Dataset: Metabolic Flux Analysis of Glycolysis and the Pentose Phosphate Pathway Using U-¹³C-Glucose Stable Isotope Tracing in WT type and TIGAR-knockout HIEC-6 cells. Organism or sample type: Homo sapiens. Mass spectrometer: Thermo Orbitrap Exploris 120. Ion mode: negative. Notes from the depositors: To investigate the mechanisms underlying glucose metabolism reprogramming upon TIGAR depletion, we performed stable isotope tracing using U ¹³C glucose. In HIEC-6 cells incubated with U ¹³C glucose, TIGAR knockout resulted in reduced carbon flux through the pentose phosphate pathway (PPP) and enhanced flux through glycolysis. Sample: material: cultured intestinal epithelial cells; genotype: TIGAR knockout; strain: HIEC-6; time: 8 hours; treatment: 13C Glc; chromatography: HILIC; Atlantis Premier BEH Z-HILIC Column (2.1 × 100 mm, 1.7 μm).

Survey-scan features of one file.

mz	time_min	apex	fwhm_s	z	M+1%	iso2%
198.9578	5.33	3.9e5	2	-	-	-
540.0356	5.33	3.7e5	3	-	-	-
248.9778	5.33	3.6e5	3	-	-	-
121.9704	5.33	3.1e5	3	-	-	-
169.9736	5.33	3.1e5	3	-	-	-
159.9392	5.33	3.0e5	17	-	-	-
265.1479	5.33	2.9e5	3	-	-	-
85.9388	5.33	2.8e5	2	-	-	-
141.9877	5.33	2.6e5	2	-	-	-
563.0154	5.33	2.6e5	3	-	-	-
332.8499	5.33	2.4e5	2	-	-	-
565.0224	5.33	2.4e5	2	-	-	-
308.0987	5.33	2.3e5	3	-	-	-
353.0372	5.33	2.3e5	2	-	-	-
250.9880	5.33	2.3e5	2	-	-	-
574.9712	5.33	2.2e5	2	-	-	-
216.9606	5.33	2.2e5	2	-	-	-
129.0324	5.33	2.2e5	2	-	-	-
375.0025	5.33	2.2e5	2	-	-	-
156.9599	5.33	2.1e5	3	-	-	-
87.9545	5.33	2.1e5	2	-	-	-
129.0194	5.33	2.1e5	3	-	-	-
196.0365	5.33	2.0e5	2	-	-	-
542.0422	5.33	2.0e5	3	-	-	-
331.0083	5.33	2.0e5	2	-	-	-
355.0335	5.33	2.0e5	2	-	-	-
117.9191	5.33	2.0e5	3	-	-	-
744.0072	5.33	1.8e5	2	-	-	-
528.0800	5.33	1.8e5	2	-	-	-
403.5555	5.33	1.8e5	3	-	-	-
554.9962	5.33	1.7e5	2	-	-	-
387.9724	5.33	1.7e5	1	-	-	-
243.9764	5.33	1.3e6	3	-	-	-
371.9983	5.33	1.1e6	3	-	-	-
371.0006	5.33	8.6e5	3	1	12	43
319.0945	5.33	7.3e5	2	1	31	20
103.9494	5.33	4.2e5	3	-	-	-
228.9446	5.33	4.0e5	2	-	-	-
140.9811	5.33	3.7e5	3	-	-	-
361.0516	5.33	3.5e5	3	-	-	-
187.9758	5.33	3.2e5	2	-	-	-
195.0510	5.33	3.2e5	4	-	-	-
562.0176	5.33	3.2e5	2	-	-	-
85.0295	5.33	3.0e5	2	-	-	-
543.0405	5.33	2.6e5	3	1	36	-
305.9379	5.33	2.5e5	2	-	-	-
180.8421	5.33	2.2e5	6	-	-	-
113.0155	5.33	2.1e5	2	-	-	-
231.9740	5.33	2.1e5	3	-	-	-
302.0518	5.33	1.8e5	3	-	-	-
199.9657	5.33	1.8e5	3	-	-	-
325.9552	5.33	1.7e5	1	-	-	-
199.9865	5.33	1.7e5	3	-	-	-
249.9764	5.33	1.7e5	2	-	-	-
132.0302	5.34	1.7e6	1	-	-	-
372.9633	5.34	1.5e6	2	1	21	-
168.0278	5.34	1.3e6	4	1	11	-
193.0264	5.34	8.4e5	1	-	-	-
339.0696	5.34	6.5e5	3	1	23	29
221.0771	5.34	5.7e5	2	-	-	-
225.9813	5.34	4.7e5	3	-	-	-
249.9848	5.34	4.3e5	3	-	-	-
211.0282	5.34	4.1e5	2	-	-	-
354.0298	5.34	3.9e5	2	-	-	-
225.9661	5.34	3.0e5	2	-	-	-
134.0365	5.34	2.9e5	1	-	-	-
263.9934	5.34	2.7e5	3	-	-	-
196.8949	5.34	2.7e5	3	-	-	-
178.8441	5.34	2.2e5	5	-	-	-
321.0024	5.34	2.2e5	2	-	-	-
109.9340	5.34	2.2e5	3	-	-	-
352.0290	5.34	1.9e5	2	-	-	-
746.0126	5.34	1.9e5	2	-	-	-
111.0088	5.34	1.2e6	3	-	-	-
218.0670	5.34	4.1e5	2	-	-	-
263.9822	5.34	3.7e5	4	-	-	-
307.1147	5.34	2.4e5	3	-	-	-
71.0138	5.34	2.2e5	3	-	-	-
173.0092	5.35	1.1e6	2	-	-	-
218.9422	5.35	4.1e5	8	-	-	-
641.0906	5.35	1.9e5	11	-	-	-
88.0404	5.35	1.1e6	2	-	-	-
135.0403	5.35	5.0e5	3	1	17	-
115.0037	5.35	4.4e5	3	-	-	-
228.0364	5.35	3.1e5	4	-	-	-
154.9987	5.35	2.0e5	2	-	-	-
191.9838	5.35	5.2e5	1	-	-	-
125.9653	5.35	5.0e5	2	-	-	-
143.9758	5.35	4.7e5	2	-	-	-
301.0654	5.35	4.1e5	2	-	-	-
336.0010	5.35	3.7e5	2	-	-	-
335.0032	5.35	2.5e5	2	-	-	-
231.9556	5.35	2.4e5	2	-	-	-
303.0721	5.35	1.9e5	1	-	-	-
89.0437	5.35	1.8e5	2	-	-	-
120.0316	5.35	1.8e5	11	-	-	-
168.9894	5.36	3.0e5	8	-	-	-
357.9828	5.36	2.7e5	2	-	-	-
248.9689	5.36	1.4e6	3	-	-	-
426.1617	5.36	3.3e5	3	-	-	-
